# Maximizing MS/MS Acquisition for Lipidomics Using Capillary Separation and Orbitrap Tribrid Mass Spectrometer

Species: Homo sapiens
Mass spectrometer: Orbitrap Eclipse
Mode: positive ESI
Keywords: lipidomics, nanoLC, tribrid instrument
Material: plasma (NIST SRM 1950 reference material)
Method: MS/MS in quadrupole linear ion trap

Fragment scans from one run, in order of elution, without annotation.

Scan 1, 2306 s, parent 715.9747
357.704 [24]
384.746 [39]
385.869 [67]
426.823 [34]
427.791 [79]
441.828 [30]
442.768 [36]
468.819 [30]
469.833 [100]
484.830 [41]
510.915 [18]
511.937 [87]
515.831 [42]
543.931 [46]
564.912 [21]
565.851 [22]
579.941 [66]
607.040 [57]

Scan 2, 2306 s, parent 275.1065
56.962 [12]
81.056 [8]
95.062 [20]
105.057 [100]
109.090 [14]
111.048 [12]
121.025 [8]
123.110 [35]
135.049 [13]
137.152 [8]
149.036 [11]
161.026 [8]
163.066 [11]
165.084 [10]
197.065 [44]
215.196 [8]
217.131 [8]
257.155 [32]

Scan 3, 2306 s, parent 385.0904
73.094 [10]
91.092 [10]
99.088 [12]
102.066 [6]
123.045 [4]
148.976 [15]
166.925 [11]
221.109 [33]
225.026 [84]
227.040 [12]
239.025 [34]
281.213 [3]
294.982 [7]
295.306 [5]
299.045 [18]
313.064 [3]
356.740 [100]
367.192 [3]

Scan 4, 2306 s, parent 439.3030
56.994 [7]
81.110 [3]
84.998 [2]
102.061 [5]
121.100 [3]
123.094 [2]
327.144 [90]
379.261 [7]
383.150 [100]
393.426 [2]
421.084 [3]

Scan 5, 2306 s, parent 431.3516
57.001 [21]
70.968 [21]
72.998 [28]
91.053 [29]
123.046 [29]
148.923 [23]
151.041 [25]
165.041 [74]
165.984 [21]
166.954 [100]
217.112 [29]
221.219 [18]
277.286 [16]
357.380 [14]
359.920 [16]
360.836 [53]
361.190 [41]
413.360 [18]

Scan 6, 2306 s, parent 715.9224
356.782 [35]
384.800 [89]
399.783 [29]
400.709 [17]
426.879 [96]
441.673 [25]
468.822 [72]
483.926 [35]
510.968 [100]
514.809 [56]
515.865 [14]
536.836 [13]
542.852 [41]
564.005 [14]
564.963 [21]
578.955 [63]
591.940 [24]
605.998 [42]

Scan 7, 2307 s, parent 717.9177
184.037 [99]
386.763 [23]
402.899 [26]
426.786 [18]
428.494 [18]
444.794 [32]
468.805 [24]
471.857 [27]
486.506 [24]
486.862 [20]
510.804 [19]
512.934 [42]
513.891 [100]
517.738 [23]
566.814 [30]
581.769 [37]
608.989 [34]
659.005 [22]

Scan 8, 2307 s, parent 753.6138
86.107 [4]
125.020 [3]
183.778 [3]
184.137 [100]
185.116 [27]
186.091 [14]
570.614 [11]

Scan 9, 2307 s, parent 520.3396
59.928 [6]
84.967 [9]
86.051 [5]
104.093 [60]
133.015 [7]
159.015 [11]
159.921 [9]
184.071 [100]
222.913 [6]
264.223 [8]
282.092 [8]
299.057 [16]
300.060 [15]
381.267 [5]
382.357 [5]
383.335 [20]
460.223 [6]
520.347 [63]

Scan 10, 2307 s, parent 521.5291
56.982 [54]
69.039 [54]
71.096 [49]
81.035 [64]
85.078 [54]
95.109 [84]
97.094 [91]
102.138 [69]
108.967 [75]
111.116 [58]
125.087 [42]
183.954 [100]
191.094 [43]
219.076 [78]
237.238 [74]
255.154 [43]
450.274 [49]
479.766 [75]

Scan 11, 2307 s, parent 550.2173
221.086 [5]
222.076 [10]
223.116 [7]
224.938 [7]
227.011 [5]
239.016 [10]
240.005 [8]
241.106 [7]
242.142 [5]
355.848 [5]
356.758 [40]
383.807 [5]
384.725 [100]
426.858 [59]
441.162 [6]
468.807 [31]
497.253 [7]
510.991 [17]

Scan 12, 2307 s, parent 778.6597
141.997 [27]
146.876 [25]
184.128 [27]
254.996 [30]
271.082 [100]
429.860 [19]
470.911 [18]
471.997 [20]
479.347 [20]
491.294 [29]
505.409 [33]
507.364 [27]
512.898 [24]
513.834 [57]
577.506 [34]
595.384 [31]
609.015 [24]
654.650 [29]

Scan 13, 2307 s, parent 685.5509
86.097 [5]
94.959 [5]
109.126 [8]
183.940 [12]
202.102 [11]
225.032 [9]
238.975 [7]
284.237 [6]
355.915 [5]
356.317 [5]
358.932 [7]
360.111 [16]
411.443 [7]
418.977 [4]
429.154 [5]
429.949 [10]
516.423 [4]
570.627 [100]

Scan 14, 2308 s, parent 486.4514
59.960 [100]
70.886 [6]
88.067 [9]
90.082 [5]
102.076 [21]
162.024 [5]
166.094 [5]
202.075 [9]
203.186 [5]
293.844 [6]
334.874 [6]
358.434 [10]
358.920 [14]
374.866 [13]
403.412 [7]
444.855 [6]
458.468 [6]
468.248 [8]

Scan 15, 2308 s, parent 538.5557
69.041 [16]
95.131 [11]
111.085 [9]
135.072 [9]
149.195 [9]
162.985 [10]
219.146 [22]
237.128 [16]
243.106 [9]
264.257 [11]
282.183 [9]
300.345 [11]
300.846 [9]
356.997 [11]
412.677 [100]
455.018 [12]
468.972 [11]
496.815 [35]

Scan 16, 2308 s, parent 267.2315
54.965 [12]
56.987 [100]
69.069 [15]
81.018 [11]
82.977 [17]
85.046 [15]
95.071 [23]
97.091 [13]
101.033 [15]
105.064 [12]
109.141 [22]
123.014 [14]
147.111 [17]
149.067 [22]
151.046 [11]
165.074 [20]
169.058 [12]
249.185 [20]

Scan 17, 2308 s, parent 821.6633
104.083 [5]
183.811 [12]
184.147 [85]
185.094 [12]
327.088 [4]
517.447 [8]
549.477 [4]
550.462 [3]
565.504 [6]
597.731 [3]
599.534 [4]
621.396 [3]
622.012 [4]
638.559 [17]
639.022 [3]
702.666 [6]
762.519 [16]
821.665 [100]

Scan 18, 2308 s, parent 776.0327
356.716 [27]
384.828 [51]
400.019 [13]
400.740 [19]
426.864 [58]
441.850 [27]
468.928 [75]
483.840 [36]
495.915 [13]
510.966 [100]
514.867 [64]
525.964 [13]
526.894 [22]
542.952 [68]
564.897 [14]
578.925 [50]
605.996 [41]
716.006 [61]

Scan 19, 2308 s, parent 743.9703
384.688 [17]
399.909 [11]
412.715 [45]
413.079 [18]
427.791 [29]
441.816 [10]
454.695 [31]
455.071 [12]
468.805 [12]
469.818 [47]
496.935 [51]
511.913 [74]
526.047 [17]
538.902 [98]
578.880 [20]
620.912 [100]
701.934 [12]
743.980 [46]

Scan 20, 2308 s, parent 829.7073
86.071 [5]
146.904 [11]
151.076 [15]
184.012 [100]
285.208 [19]
297.027 [8]
299.068 [89]
339.066 [5]
549.710 [7]
550.383 [27]
551.393 [8]
563.392 [43]
565.370 [8]
570.549 [6]
645.514 [5]
646.510 [42]
770.476 [11]
794.016 [5]

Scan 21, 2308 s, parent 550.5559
73.013 [10]
96.999 [6]
149.102 [24]
167.018 [20]
219.228 [9]
221.141 [79]
225.009 [54]
226.956 [8]
237.213 [8]
238.273 [7]
239.044 [100]
295.153 [38]
299.079 [45]
313.021 [9]
355.012 [11]
369.082 [29]
382.662 [11]
424.822 [8]

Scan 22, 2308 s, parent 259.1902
56.935 [37]
68.963 [28]
80.963 [36]
82.977 [42]
97.008 [26]
98.946 [32]
100.987 [73]
107.087 [27]
111.030 [41]
121.133 [45]
123.015 [100]
129.086 [37]
160.984 [40]
174.951 [39]
199.035 [42]
201.258 [37]
217.110 [76]
241.171 [38]

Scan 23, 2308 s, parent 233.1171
56.925 [100]
58.921 [27]
69.091 [37]
104.974 [19]
107.029 [20]
130.962 [19]
145.117 [19]
149.041 [36]
159.005 [17]
162.924 [24]
175.101 [21]
176.863 [22]
177.163 [22]
178.133 [21]
187.082 [23]
191.008 [24]
215.040 [35]
218.080 [21]

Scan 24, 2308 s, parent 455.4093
56.969 [15]
69.021 [9]
71.099 [20]
81.052 [10]
85.062 [9]
97.114 [12]
111.055 [8]
148.997 [12]
167.123 [26]
195.094 [9]
210.930 [6]
231.151 [100]
312.029 [7]
355.676 [11]
357.908 [9]
371.913 [7]
399.110 [10]
437.454 [8]

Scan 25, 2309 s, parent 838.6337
184.017 [100]
185.113 [17]
286.344 [3]
566.403 [2]
656.670 [6]
695.686 [3]
762.574 [3]
774.546 [3]
780.865 [6]
781.572 [3]
821.453 [3]

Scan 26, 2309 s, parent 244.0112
55.048 [15]
69.015 [59]
71.063 [7]
73.084 [10]
80.974 [7]
95.002 [7]
96.994 [11]
99.040 [9]
109.094 [9]
110.987 [14]
115.069 [100]
134.166 [7]
143.050 [7]
146.050 [11]
147.093 [7]
162.007 [22]
217.865 [10]
228.072 [10]

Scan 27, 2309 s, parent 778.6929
184.018 [31]
185.164 [24]
201.140 [19]
210.031 [32]
255.885 [28]
271.061 [100]
272.067 [30]
491.267 [28]
492.355 [58]
493.484 [20]
507.449 [31]
508.426 [44]
514.959 [22]
578.658 [31]
596.541 [80]
655.625 [52]
720.299 [31]
744.623 [19]

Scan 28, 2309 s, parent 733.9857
184.066 [100]
399.294 [10]
426.829 [10]
428.706 [10]
468.963 [20]
472.931 [16]
476.791 [9]
491.810 [10]
510.862 [26]
514.846 [12]
542.679 [12]
544.821 [15]
550.090 [15]
565.055 [11]
582.841 [9]
621.957 [10]
651.625 [12]
655.958 [12]

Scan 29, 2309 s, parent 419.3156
56.946 [49]
57.993 [11]
71.073 [58]
72.049 [34]
81.029 [12]
82.996 [10]
85.108 [49]
95.097 [9]
106.929 [10]
148.991 [47]
150.056 [44]
150.969 [22]
170.026 [9]
171.166 [100]
172.191 [80]
189.054 [9]
361.145 [15]
403.355 [22]

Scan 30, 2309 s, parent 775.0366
184.110 [5]
314.268 [60]
315.283 [100]
383.768 [11]
398.846 [5]
425.825 [18]
467.863 [21]
482.686 [11]
509.928 [33]
513.862 [18]
525.858 [7]
541.886 [21]
551.952 [10]
563.841 [4]
577.997 [11]
590.917 [11]
604.982 [14]
715.041 [17]

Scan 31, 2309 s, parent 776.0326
358.695 [22]
386.670 [27]
401.742 [22]
402.733 [18]
427.863 [20]
428.911 [58]
443.915 [35]
470.759 [45]
471.110 [34]
512.880 [100]
516.860 [58]
544.882 [62]
555.001 [24]
565.961 [19]
593.971 [19]
607.816 [19]
608.231 [20]
717.961 [47]

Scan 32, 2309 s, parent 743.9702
184.090 [63]
185.017 [8]
286.247 [100]
356.918 [8]
414.743 [20]
443.899 [7]
456.841 [20]
471.741 [8]
472.214 [8]
485.946 [12]
498.818 [32]
513.469 [11]
513.897 [37]
527.705 [14]
540.683 [16]
541.004 [25]
580.998 [12]
622.883 [49]

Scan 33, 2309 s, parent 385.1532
72.966 [25]
91.085 [14]
148.955 [27]
150.976 [23]
166.957 [22]
221.093 [30]
223.049 [22]
225.015 [56]
226.092 [45]
226.995 [100]
238.925 [34]
240.067 [18]
241.027 [60]
296.901 [16]
300.949 [31]
358.687 [39]
359.169 [16]
369.211 [17]

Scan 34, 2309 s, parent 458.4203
74.087 [7]
85.065 [6]
88.116 [7]
109.014 [20]
121.012 [9]
127.079 [100]
148.845 [6]
153.117 [15]
181.010 [33]
185.044 [10]
199.041 [19]
203.071 [50]
308.282 [49]
314.813 [7]
315.180 [10]
356.919 [8]
357.952 [6]
441.042 [7]

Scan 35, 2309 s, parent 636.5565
184.023 [16]
250.192 [19]
337.366 [68]
339.255 [98]
384.830 [18]
400.948 [31]
412.701 [20]
428.514 [32]
428.889 [23]
442.847 [31]
470.912 [23]
484.963 [33]
498.719 [14]
511.788 [28]
512.846 [58]
538.876 [22]
554.936 [31]
601.591 [100]

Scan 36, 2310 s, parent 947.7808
95.049 [67]
121.151 [21]
133.027 [43]
151.113 [20]
203.245 [20]
205.136 [18]
259.258 [25]
283.296 [19]
338.268 [36]
339.137 [36]
361.434 [32]
516.617 [20]
536.619 [23]
624.419 [22]
625.640 [100]
648.537 [29]
650.441 [35]
742.531 [19]

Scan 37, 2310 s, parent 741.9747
104.078 [21]
155.160 [11]
184.098 [100]
185.095 [14]
299.174 [26]
409.737 [39]
424.900 [13]
467.389 [33]
493.127 [15]
493.998 [25]
495.499 [30]
508.849 [27]
522.875 [16]
535.914 [37]
551.351 [12]
575.782 [11]
617.880 [19]
684.388 [12]

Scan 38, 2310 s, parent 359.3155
54.934 [9]
56.973 [20]
68.965 [6]
71.005 [15]
72.968 [7]
80.991 [11]
83.043 [7]
95.031 [13]
96.991 [8]
99.124 [100]
100.046 [42]
109.117 [10]
134.999 [5]
176.969 [4]
207.094 [5]
269.025 [5]
270.090 [8]
341.178 [20]

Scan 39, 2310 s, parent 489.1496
57.031 [9]
73.052 [21]
73.967 [13]
91.090 [9]
105.085 [100]
119.130 [14]
122.992 [72]
148.975 [15]
157.101 [10]
166.961 [8]
202.066 [11]
364.244 [12]
377.379 [9]
400.949 [34]
411.129 [73]
418.950 [60]
433.213 [18]
436.496 [13]

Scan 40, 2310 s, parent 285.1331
54.923 [36]
56.945 [100]
62.893 [37]
71.000 [42]
82.992 [32]
84.981 [39]
88.039 [43]
95.127 [34]
99.048 [84]
109.115 [39]
142.020 [33]
142.932 [42]
144.075 [51]
160.895 [39]
243.259 [30]
267.056 [49]
268.945 [66]
270.959 [33]

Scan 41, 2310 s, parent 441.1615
56.928 [26]
58.958 [36]
99.067 [90]
100.083 [26]
109.053 [21]
117.008 [32]
353.316 [22]
356.894 [18]
357.675 [48]
358.014 [37]
371.967 [100]
382.297 [34]
385.301 [19]
386.065 [29]
392.242 [18]
399.473 [27]
399.917 [71]
407.292 [19]

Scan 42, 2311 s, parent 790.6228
86.006 [5]
95.027 [4]
184.100 [100]
185.027 [30]
186.031 [7]
491.455 [3]
493.500 [3]
517.342 [2]
523.570 [7]
545.456 [3]
547.502 [2]
577.585 [4]
607.559 [4]
731.500 [6]

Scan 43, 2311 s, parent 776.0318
238.850 [23]
254.980 [27]
271.059 [61]
444.746 [34]
472.017 [32]
479.530 [65]
484.894 [28]
505.312 [62]
507.492 [56]
513.880 [63]
519.238 [24]
521.295 [35]
544.835 [23]
549.500 [34]
577.512 [100]
581.831 [38]
608.977 [40]
718.978 [72]

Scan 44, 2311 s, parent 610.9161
72.975 [22]
91.088 [13]
149.182 [11]
221.085 [17]
239.132 [13]
240.091 [20]
241.088 [11]
286.031 [15]
299.000 [28]
355.036 [85]
356.124 [100]
426.831 [45]
441.861 [13]
468.824 [27]
483.706 [13]
510.888 [37]
514.855 [24]
542.993 [18]

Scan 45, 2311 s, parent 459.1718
73.008 [22]
91.042 [17]
94.983 [21]
149.007 [54]
149.995 [41]
159.023 [100]
167.023 [51]
168.104 [22]
221.073 [54]
222.193 [39]
225.098 [79]
226.074 [45]
238.991 [63]
240.024 [43]
299.263 [27]
299.965 [60]
383.231 [66]
425.302 [25]

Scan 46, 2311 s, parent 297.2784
54.928 [18]
56.995 [33]
69.044 [24]
71.045 [11]
73.053 [24]
81.003 [17]
82.977 [19]
91.045 [21]
97.104 [16]
111.118 [9]
121.139 [12]
225.125 [26]
225.978 [19]
227.105 [100]
229.051 [14]
279.046 [9]
281.131 [12]
283.005 [18]

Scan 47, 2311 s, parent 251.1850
59.024 [100]
59.908 [22]
95.080 [13]
96.040 [13]
98.944 [17]
101.000 [27]
121.095 [11]
149.025 [23]
150.001 [25]
150.958 [11]
165.964 [10]
196.110 [72]
206.080 [12]
210.076 [22]
224.107 [38]
234.074 [71]
234.915 [60]
235.224 [41]

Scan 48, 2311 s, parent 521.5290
71.010 [7]
83.092 [6]
85.011 [7]
85.931 [8]
96.019 [5]
104.103 [78]
123.125 [6]
184.098 [100]
191.079 [6]
216.091 [6]
219.212 [7]
220.256 [6]
237.163 [9]
238.202 [6]
359.065 [6]
396.453 [7]
396.914 [7]
504.438 [20]

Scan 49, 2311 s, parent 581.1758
197.071 [19]
198.039 [16]
311.310 [12]
353.702 [41]
354.192 [10]
381.091 [9]
381.705 [100]
398.188 [9]
411.053 [19]
412.004 [38]
423.457 [23]
423.835 [74]
450.537 [10]
465.760 [56]
479.024 [10]
507.816 [30]
526.105 [14]
554.672 [11]

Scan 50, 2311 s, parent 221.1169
56.939 [13]
73.108 [100]
74.010 [68]
87.101 [11]
88.072 [7]
91.007 [100]
92.016 [63]
94.928 [12]
96.008 [7]
121.041 [5]
137.117 [6]
138.090 [10]
151.984 [7]
162.104 [11]
165.999 [16]
180.144 [13]
193.902 [5]
204.023 [6]

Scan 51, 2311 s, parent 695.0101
73.015 [10]
148.986 [26]
166.938 [29]
221.088 [66]
224.990 [82]
239.083 [100]
295.136 [67]
299.018 [63]
355.048 [8]
369.066 [66]
428.849 [10]
429.753 [9]
471.790 [7]
513.788 [10]
528.807 [8]
556.018 [33]
588.198 [7]
633.868 [12]

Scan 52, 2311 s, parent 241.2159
54.934 [94]
56.995 [100]
68.957 [97]
81.032 [50]
83.034 [71]
84.997 [28]
93.054 [31]
97.066 [55]
104.978 [70]
109.074 [72]
111.025 [33]
114.087 [44]
120.929 [26]
157.015 [61]
159.082 [28]
181.025 [35]
185.072 [46]
223.078 [94]

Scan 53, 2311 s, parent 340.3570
57.030 [16]
68.965 [7]
71.026 [4]
83.056 [8]
100.068 [13]
111.110 [5]
121.133 [4]
123.157 [4]
149.048 [5]
182.033 [6]
193.059 [4]
210.159 [8]
213.109 [7]
221.026 [6]
227.227 [8]
249.148 [7]
305.346 [4]
340.357 [100]

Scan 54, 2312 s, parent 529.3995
85.083 [3]
86.061 [6]
102.085 [21]
103.059 [4]
104.125 [87]
104.931 [2]
122.933 [2]
183.976 [100]
511.396 [23]

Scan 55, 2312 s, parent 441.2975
57.004 [7]
81.087 [4]
95.061 [9]
97.114 [4]
99.071 [100]
109.055 [4]
111.118 [7]
121.061 [4]
123.131 [5]
135.069 [4]
158.961 [11]
181.205 [7]
199.073 [4]
265.166 [4]
315.203 [4]
329.209 [6]
352.106 [35]
381.451 [11]

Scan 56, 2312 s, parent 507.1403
85.992 [9]
97.045 [5]
104.113 [10]
123.043 [100]
124.061 [30]
158.809 [5]
184.001 [7]
185.075 [5]
241.199 [8]
353.782 [45]
354.145 [5]
380.363 [5]
380.942 [5]
381.921 [61]
411.131 [6]
412.218 [17]
423.933 [16]
466.078 [13]

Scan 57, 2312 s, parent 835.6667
125.014 [3]
147.021 [3]
184.088 [100]
185.039 [16]
652.643 [49]
653.283 [2]
776.635 [29]

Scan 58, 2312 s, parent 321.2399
55.024 [44]
56.962 [61]
69.071 [78]
71.027 [28]
81.012 [35]
83.081 [69]
95.098 [54]
97.124 [49]
98.947 [100]
111.135 [41]
121.098 [44]
122.980 [40]
135.061 [25]
137.086 [30]
149.014 [31]
177.049 [18]
247.286 [20]
303.338 [66]

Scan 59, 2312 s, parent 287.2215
54.960 [31]
69.074 [70]
81.046 [23]
95.000 [30]
99.013 [100]
105.125 [22]
109.119 [23]
111.023 [79]
123.158 [38]
133.118 [23]
145.062 [22]
147.058 [27]
149.187 [24]
161.000 [38]
171.173 [22]
213.179 [25]
217.184 [24]
269.235 [96]

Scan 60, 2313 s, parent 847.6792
73.951 [41]
177.089 [23]
184.076 [100]
367.318 [27]
521.457 [31]
543.499 [31]
547.365 [22]
567.656 [21]
568.400 [31]
569.558 [30]
570.722 [61]
571.119 [21]
575.574 [37]
591.626 [44]
597.443 [25]
605.269 [28]
621.622 [53]
829.699 [25]

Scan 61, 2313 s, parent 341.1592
54.944 [14]
57.026 [13]
68.986 [3]
72.984 [52]
74.977 [3]
81.030 [5]
82.930 [2]
85.058 [6]
91.004 [54]
92.946 [2]
99.076 [100]
109.096 [3]
123.089 [3]
196.961 [2]
269.120 [3]
271.166 [2]
298.874 [3]
324.985 [16]

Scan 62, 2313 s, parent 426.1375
85.121 [4]
101.020 [15]
111.067 [4]
202.126 [4]
229.043 [87]
271.039 [69]
288.866 [7]
349.009 [13]
355.790 [100]
356.813 [4]
357.391 [7]
359.761 [5]
369.722 [10]
370.253 [8]
373.955 [5]
383.384 [11]
383.813 [21]
403.697 [4]

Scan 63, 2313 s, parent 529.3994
73.968 [7]
102.024 [16]
105.095 [20]
127.026 [7]
184.074 [100]
185.167 [29]
257.189 [6]
314.257 [5]
347.361 [6]
369.195 [43]
371.460 [6]
412.051 [6]
430.106 [5]
474.051 [6]
480.370 [7]
495.393 [10]
512.336 [24]
513.289 [6]

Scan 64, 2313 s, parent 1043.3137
356.961 [32]
384.877 [17]
426.780 [59]
440.730 [12]
441.719 [13]
442.675 [12]
467.760 [13]
468.848 [65]
483.879 [29]
484.884 [13]
510.980 [65]
520.976 [11]
525.930 [40]
551.984 [19]
553.007 [100]
584.915 [32]
585.258 [9]
698.966 [23]

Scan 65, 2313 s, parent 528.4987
86.108 [5]
102.131 [27]
104.031 [69]
184.022 [100]
185.076 [2]
258.037 [3]
346.381 [4]
473.420 [2]
511.417 [20]

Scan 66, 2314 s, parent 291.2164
56.905 [33]
58.965 [15]
81.075 [19]
85.085 [11]
95.005 [20]
105.034 [26]
108.953 [15]
121.048 [100]
123.062 [30]
146.957 [12]
163.091 [13]
175.055 [11]
179.045 [11]
197.159 [38]
202.847 [10]
212.845 [11]
213.204 [11]
273.235 [24]

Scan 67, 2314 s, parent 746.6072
86.035 [6]
146.932 [6]
184.107 [100]
184.988 [20]
286.151 [6]
287.201 [12]
601.632 [3]
606.573 [3]
623.487 [13]
624.944 [4]
670.510 [3]
687.884 [2]

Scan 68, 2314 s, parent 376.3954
81.104 [48]
85.111 [48]
91.042 [29]
95.081 [47]
99.068 [34]
107.140 [36]
109.131 [46]
123.125 [43]
133.020 [42]
135.046 [59]
146.939 [57]
161.041 [81]
171.166 [29]
215.132 [43]
267.186 [29]
284.961 [36]
294.353 [27]
341.288 [100]

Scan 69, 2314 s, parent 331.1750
56.995 [11]
71.073 [9]
72.888 [5]
81.049 [11]
82.918 [5]
85.080 [5]
90.978 [8]
92.053 [5]
95.025 [7]
98.949 [100]
107.919 [15]
111.057 [5]
117.048 [11]
135.065 [5]
149.085 [8]
228.914 [13]
271.053 [11]
313.269 [11]

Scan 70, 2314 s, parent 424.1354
84.996 [4]
89.037 [10]
97.123 [7]
99.051 [100]
101.037 [4]
102.004 [7]
127.021 [5]
179.047 [3]
281.829 [4]
282.973 [4]
285.096 [4]
300.274 [4]
352.269 [5]
354.030 [13]
355.714 [7]
381.815 [4]
406.064 [5]
407.041 [6]

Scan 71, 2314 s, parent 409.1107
54.949 [16]
56.890 [19]
68.989 [16]
71.003 [22]
83.005 [19]
96.933 [22]
100.982 [13]
109.141 [10]
123.050 [13]
228.964 [80]
270.996 [100]
303.221 [10]
327.218 [10]
349.048 [12]
352.677 [20]
357.009 [12]
382.804 [14]
391.274 [17]

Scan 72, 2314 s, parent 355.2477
57.025 [20]
71.042 [5]
72.927 [57]
91.031 [66]
109.147 [5]
123.021 [5]
133.072 [5]
147.108 [5]
148.988 [5]
165.085 [10]
193.106 [6]
221.113 [8]
249.220 [22]
267.108 [17]
269.001 [17]
277.169 [5]
284.992 [100]
337.254 [5]

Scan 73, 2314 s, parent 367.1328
58.919 [19]
86.926 [7]
101.086 [100]
117.102 [7]
123.120 [6]
133.165 [6]
191.072 [5]
197.068 [82]
198.050 [78]
239.936 [6]
244.979 [8]
252.055 [5]
282.206 [6]
308.049 [6]
311.305 [6]
350.182 [7]
353.099 [6]
353.771 [8]

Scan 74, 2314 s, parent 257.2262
54.987 [28]
56.905 [100]
69.008 [45]
71.090 [49]
81.051 [34]
95.079 [27]
108.067 [73]
121.038 [30]
132.973 [27]
136.037 [32]
145.095 [25]
147.118 [33]
175.119 [28]
183.077 [45]
197.181 [30]
201.143 [53]
211.169 [30]
215.095 [28]
